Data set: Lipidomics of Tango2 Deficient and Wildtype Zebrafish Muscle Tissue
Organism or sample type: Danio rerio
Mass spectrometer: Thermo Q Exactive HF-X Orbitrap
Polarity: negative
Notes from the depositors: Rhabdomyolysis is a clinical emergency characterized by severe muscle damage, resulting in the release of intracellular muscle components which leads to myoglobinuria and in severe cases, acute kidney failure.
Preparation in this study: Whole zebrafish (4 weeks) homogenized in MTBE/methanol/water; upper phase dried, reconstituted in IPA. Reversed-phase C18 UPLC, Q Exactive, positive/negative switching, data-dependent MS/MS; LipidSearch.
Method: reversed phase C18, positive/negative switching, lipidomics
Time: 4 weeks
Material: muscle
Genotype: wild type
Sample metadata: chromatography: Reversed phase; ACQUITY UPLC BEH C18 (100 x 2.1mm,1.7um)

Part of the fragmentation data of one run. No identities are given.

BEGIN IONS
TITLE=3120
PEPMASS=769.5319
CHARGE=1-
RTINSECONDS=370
60.926 43
60.929 43
255.233 999
301.703 54
513.289 61
702.154 43
769.531 411
END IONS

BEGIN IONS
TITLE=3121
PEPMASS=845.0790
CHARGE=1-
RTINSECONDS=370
89.871 212
169.997 196
180.041 184
219.001 999
509.400 248
670.422 209
845.075 449
END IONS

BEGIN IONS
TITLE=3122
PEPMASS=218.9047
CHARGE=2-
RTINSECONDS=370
160.842 999
170.987 57
174.990 158
175.038 51
178.992 99
184.876 40
190.992 62
198.983 102
198.999 125
201.835 83
215.602 216
END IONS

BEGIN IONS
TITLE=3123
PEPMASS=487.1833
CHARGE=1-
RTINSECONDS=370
73.040 773
85.040 73
215.757 430
215.783 266
259.107 999
439.685 70
487.186 664
END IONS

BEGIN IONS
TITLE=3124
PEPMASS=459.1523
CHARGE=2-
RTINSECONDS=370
60.766 49
60.769 52
162.893 55
215.751 278
245.091 999
418.991 60
427.142 65
459.151 237
END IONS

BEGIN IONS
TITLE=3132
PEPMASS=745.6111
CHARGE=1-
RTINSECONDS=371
53.021 350
60.927 999
63.060 347
139.118 321
388.436 318
649.684 356
701.924 469
END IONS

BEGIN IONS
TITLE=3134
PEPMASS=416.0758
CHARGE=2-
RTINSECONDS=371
160.842 999
215.617 120
215.643 45
416.075 274
END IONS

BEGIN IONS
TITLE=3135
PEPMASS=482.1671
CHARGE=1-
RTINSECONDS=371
125.872 416
126.880 133
141.868 60
155.884 41
157.863 132
168.891 51
216.067 216
216.093 86
409.138 999
409.199 49
441.997 41
462.012 50
END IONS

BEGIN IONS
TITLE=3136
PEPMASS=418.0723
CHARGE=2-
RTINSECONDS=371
162.839 999
216.067 143
418.076 295
END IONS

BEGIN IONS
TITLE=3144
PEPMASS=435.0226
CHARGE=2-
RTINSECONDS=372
60.797 6
60.800 9
87.245 5
125.872 7
126.880 20
145.451 5
215.558 70
301.660 10
306.999 7
327.006 28
328.974 6
347.012 24
374.994 7
395.007 13
415.021 25
435.023 999
END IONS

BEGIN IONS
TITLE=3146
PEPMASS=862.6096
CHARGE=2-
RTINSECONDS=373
60.575 255
74.066 223
115.954 212
123.345 208
136.084 218
161.323 224
162.814 254
213.013 379
219.089 999
316.727 220
731.784 229
END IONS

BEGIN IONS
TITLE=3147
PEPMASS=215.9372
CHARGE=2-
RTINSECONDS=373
125.872 999
126.880 75
157.863 313
172.992 51
END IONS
